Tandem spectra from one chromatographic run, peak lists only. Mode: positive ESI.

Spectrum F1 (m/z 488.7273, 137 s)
[70.0648, 5]
[120.0801, 100]
[121.0835, 7]
[129.0657, 6]
[175.1187, 12]
[177.1008, 21]
[212.1375, 5]
[244.0934, 5]
[255.1447, 25]
[256.1530, 5]
[276.1338, 10]
[288.0809, 7]
[343.2094, 22]
[344.2105, 5]
[458.2398, 15]

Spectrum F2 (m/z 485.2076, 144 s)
[70.0655, 10]
[84.0823, 6]
[110.0700, 33]
[129.1046, 7]
[136.0885, 12]
[166.0615, 30]
[167.0804, 6]
[170.0420, 7]
[181.1066, 23]
[182.1104, 6]
[187.0694, 8]
[192.0780, 41]
[204.0974, 10]
[209.1034, 100]
[209.1384, 16]
[210.1054, 12]
[212.1017, 17]
[219.1203, 11]
[237.1321, 7]
[238.1161, 6]
[284.1230, 25]
[301.1489, 7]
[308.1728, 23]
[352.1603, 7]
[423.2053, 10]
[424.2104, 7]
[467.1910, 16]

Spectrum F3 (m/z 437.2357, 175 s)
[86.0974, 2]
[110.0700, 4]
[120.0802, 6]
[129.1015, 10]
[130.0858, 2]
[136.0775, 4]
[175.0899, 2]
[437.2346, 100]

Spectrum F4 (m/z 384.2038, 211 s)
[381.1974, 29]
[381.7007, 27]
[384.2010, 100]

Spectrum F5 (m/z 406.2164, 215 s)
[89.0592, 5]
[277.1001, 6]
[403.2113, 10]
[403.7098, 13]
[406.2178, 100]

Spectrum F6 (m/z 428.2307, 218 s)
[89.0606, 7]
[110.0690, 4]
[133.0829, 6]
[159.0905, 8]
[177.1122, 4]
[180.0998, 9]
[251.0798, 7]
[269.1596, 7]
[277.0936, 8]
[403.2039, 4]
[403.7069, 4]
[425.2242, 20]
[425.7230, 26]
[426.2199, 6]
[428.2298, 100]

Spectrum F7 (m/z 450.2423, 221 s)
[102.0583, 2]
[120.0805, 3]
[129.1019, 3]
[133.0850, 9]
[177.1102, 5]
[196.0834, 3]
[233.0676, 4]
[251.0821, 3]
[277.0938, 4]
[425.2129, 3]
[447.2344, 32]
[447.7356, 10]
[448.2373, 4]
[450.2435, 100]

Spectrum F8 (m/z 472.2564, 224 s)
[89.0611, 5]
[120.0791, 3]
[129.0984, 3]
[133.0872, 5]
[136.0753, 3]
[240.1115, 3]
[277.0900, 4]
[447.2352, 4]
[469.2457, 19]
[469.7460, 11]
[470.2486, 3]
[472.2559, 100]

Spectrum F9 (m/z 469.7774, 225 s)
[86.0964, 58]
[129.1020, 100]
[133.0783, 54]
[233.0704, 45]

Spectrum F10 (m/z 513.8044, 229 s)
[89.0608, 95]
[120.0833, 33]
[133.0838, 98]
[144.0749, 44]
[177.1109, 71]
[187.1438, 100]
[211.1392, 32]
[218.0983, 26]

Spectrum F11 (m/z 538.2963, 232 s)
[89.0604, 4]
[120.0792, 2]
[129.1040, 2]
[133.0869, 4]
[177.1106, 2]
[277.0970, 2]
[535.2892, 11]
[535.7917, 6]
[538.2960, 100]

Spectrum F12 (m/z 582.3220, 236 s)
[86.0951, 1]
[89.0608, 2]
[120.0781, 1]
[129.1001, 1]
[133.0855, 2]
[144.0762, 2]
[166.0910, 1]
[177.1107, 2]
[186.1223, 1]
[188.1021, 1]
[221.1350, 1]
[229.1532, 1]
[579.3132, 5]
[579.8134, 3]
[580.3072, 1]
[580.8109, 1]
[582.3224, 100]

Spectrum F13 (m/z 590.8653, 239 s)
[89.0601, 8]
[133.0845, 9]
[144.0765, 6]
[166.0892, 4]
[343.1641, 100]
[344.1694, 27]
[345.1717, 5]
[466.2348, 12]
[467.2426, 9]
[468.2419, 7]

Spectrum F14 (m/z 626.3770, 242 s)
[133.0848, 10]
[541.0084, 11]
[623.0314, 100]
[624.0336, 26]

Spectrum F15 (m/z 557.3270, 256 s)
[80.0562, 12]
[86.0942, 7]
[87.0420, 7]
[89.0603, 78]
[102.0677, 25]
[120.0775, 8]
[124.0788, 28]
[133.0852, 100]
[134.0874, 9]
[144.0750, 37]
[146.0932, 16]
[166.0883, 9]
[168.1082, 8]
[177.1117, 67]
[178.1156, 8]
[188.1068, 9]
[190.1194, 6]
[221.1366, 14]
[283.1707, 6]
[309.1974, 6]
[393.2068, 7]
[419.2231, 6]
[437.2331, 18]
[438.2399, 6]
[481.2617, 9]
[525.2895, 15]
[555.3038, 11]
[555.6356, 12]

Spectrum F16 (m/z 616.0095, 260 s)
[80.0552, 5]
[89.0593, 17]
[102.0673, 7]
[124.0799, 13]
[131.0692, 3]
[133.0852, 32]
[134.0872, 4]
[144.0764, 14]
[146.0930, 8]
[155.0981, 3]
[166.0895, 10]
[168.1061, 3]
[177.1123, 25]
[188.1036, 5]
[190.1163, 2]
[221.1378, 8]
[265.1651, 2]
[437.2336, 4]
[481.2613, 4]
[525.2940, 4]
[540.0023, 4]
[613.3394, 3]
[614.0029, 22]
[614.3380, 19]
[616.0087, 100]

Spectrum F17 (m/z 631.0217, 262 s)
[73.0301, 6]
[80.0549, 14]
[87.0454, 6]
[89.0601, 49]
[102.0671, 15]
[117.0908, 5]
[122.0634, 4]
[124.0791, 28]
[131.0682, 5]
[133.0857, 100]
[134.0901, 7]
[144.0760, 29]
[146.0932, 20]
[155.0959, 8]
[166.0888, 32]
[168.1078, 7]
[175.0981, 5]
[177.1115, 51]
[188.1001, 4]
[199.0937, 5]
[221.1386, 10]
[393.2067, 11]
[437.2356, 6]
[481.2604, 5]
[525.2832, 6]
[569.3129, 6]
[613.3350, 5]
[628.6804, 23]
[629.0121, 30]
[629.3445, 11]
[631.0193, 89]

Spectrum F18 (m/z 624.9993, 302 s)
[477.9880, 4]
[540.0045, 11]
[622.0276, 100]
[623.0302, 18]

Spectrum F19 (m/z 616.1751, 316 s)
[102.0671, 2]
[133.0846, 2]
[177.1101, 2]
[351.9566, 2]
[393.9669, 3]
[413.9736, 3]
[415.9693, 2]
[455.9871, 2]
[475.9888, 2]
[477.9883, 8]
[498.1465, 2]
[540.0087, 10]
[555.1655, 2]
[557.1638, 29]
[558.0177, 4]
[558.1688, 12]
[559.1608, 2]
[601.1435, 2]
[614.1812, 5]
[616.1750, 100]

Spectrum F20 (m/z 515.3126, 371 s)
[86.0973, 7]
[104.1071, 55]
[146.9807, 20]
[184.0716, 8]
[198.9671, 4]
[313.2735, 30]
[314.2740, 4]
[449.1974, 5]
[459.2470, 100]
[460.2509, 13]
[478.2595, 4]
[478.3286, 16]
[479.3336, 5]
[485.7761, 5]
[515.3129, 11]

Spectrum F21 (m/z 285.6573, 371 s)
[86.0974, 8]
[104.1068, 60]
[112.9903, 34]
[118.9203, 18]
[124.9978, 18]
[131.0006, 28]
[136.9302, 35]
[139.0301, 9]
[149.0089, 11]
[154.9433, 30]
[162.9459, 28]
[172.9514, 13]
[180.9582, 16]
[184.0726, 100]
[190.9621, 7]
[192.9608, 12]
[198.9656, 22]
[210.9682, 10]
[216.9787, 22]
[228.9778, 14]
[258.0417, 8]

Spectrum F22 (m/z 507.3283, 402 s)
[127.0296, 2]
[150.9472, 6]
[168.9567, 8]
[186.9650, 13]
[204.9777, 3]
[206.9723, 3]
[224.9811, 10]
[242.9941, 8]
[381.1865, 2]
[407.1846, 7]
[421.2091, 2]
[425.1971, 3]
[445.2006, 3]
[449.1956, 7]
[450.1943, 3]
[463.2124, 4]
[467.2058, 3]
[481.2231, 2]
[507.3270, 100]

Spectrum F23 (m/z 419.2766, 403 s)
[136.0377, 4]
[293.1382, 3]
[321.2191, 3]
[339.2198, 10]
[357.2299, 3]
[375.2413, 3]
[419.2768, 100]

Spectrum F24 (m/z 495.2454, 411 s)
[124.9360, 14]
[156.9642, 43]
[184.0710, 6]
[212.9876, 9]
[229.0045, 5]
[231.0037, 12]
[249.0117, 8]
[463.2189, 41]
[464.2213, 14]
[495.2440, 100]

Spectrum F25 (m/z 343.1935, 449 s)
[71.9538, 3]
[110.9774, 3]
[146.9967, 4]
[151.0037, 2]
[171.0327, 4]
[183.0298, 2]
[201.0429, 4]
[211.0614, 5]
[229.0738, 2]
[241.0746, 4]
[263.0923, 2]
[281.1064, 3]
[321.2305, 2]
[337.2001, 4]
[341.3067, 2]
[343.1932, 100]

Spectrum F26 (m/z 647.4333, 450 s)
[343.1938, 100]
[344.1953, 18]
[349.2106, 8]
[361.2043, 30]
[362.2085, 6]

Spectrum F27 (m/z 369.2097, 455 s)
[110.9760, 3]
[128.9864, 3]
[141.0193, 3]
[146.9979, 4]
[211.0640, 3]
[229.0784, 4]
[239.0946, 3]
[251.0947, 4]
[269.1012, 3]
[297.1357, 3]
[369.2098, 100]

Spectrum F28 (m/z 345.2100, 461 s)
[128.9853, 4]
[133.9273, 6]
[151.0081, 4]
[345.2091, 100]

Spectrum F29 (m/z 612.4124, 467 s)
[609.3445, 4]
[612.4139, 100]

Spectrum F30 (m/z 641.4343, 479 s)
[389.2593, 3]
[447.2937, 6]
[641.4321, 100]

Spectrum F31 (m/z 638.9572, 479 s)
[389.2538, 91]
[447.2990, 85]
[505.3349, 100]

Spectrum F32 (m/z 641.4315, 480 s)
[175.1331, 4]
[447.2922, 4]
[641.4321, 100]

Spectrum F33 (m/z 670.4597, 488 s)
[157.1016, 2]
[313.1971, 2]
[389.2497, 3]
[447.2961, 3]
[505.3297, 5]
[563.3762, 2]
[621.4260, 2]
[670.4543, 100]

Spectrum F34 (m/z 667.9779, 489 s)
[117.0913, 98]
[175.1332, 100]
[389.2527, 98]
[447.2863, 90]
[505.3461, 95]

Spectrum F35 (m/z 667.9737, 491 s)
[175.1327, 62]
[389.2471, 60]
[447.2940, 100]
[481.2682, 56]

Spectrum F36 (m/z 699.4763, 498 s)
[389.2495, 4]
[447.2827, 3]
[563.3735, 4]
[699.4753, 100]

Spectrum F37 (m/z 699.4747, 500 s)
[175.1321, 3]
[184.0724, 2]
[186.1205, 3]
[389.2535, 3]
[447.2919, 3]
[564.3783, 2]
[621.4238, 3]
[699.4740, 100]

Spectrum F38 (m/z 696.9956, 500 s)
[389.2465, 100]
[447.2928, 97]

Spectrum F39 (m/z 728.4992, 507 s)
[117.0886, 5]
[175.1312, 3]
[184.0720, 5]
[389.2530, 3]
[447.2928, 3]
[728.4969, 100]

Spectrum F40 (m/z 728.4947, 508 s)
[447.2862, 4]
[505.3344, 7]
[563.3780, 3]
[621.4230, 4]
[728.4955, 100]

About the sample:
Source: Homo sapiens
MS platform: impact
Run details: clinical group: inflammatory bowel disease; material: intestinal biopsy
Keywords: IBD, Biopsy, GNPS, metabolomics
Repository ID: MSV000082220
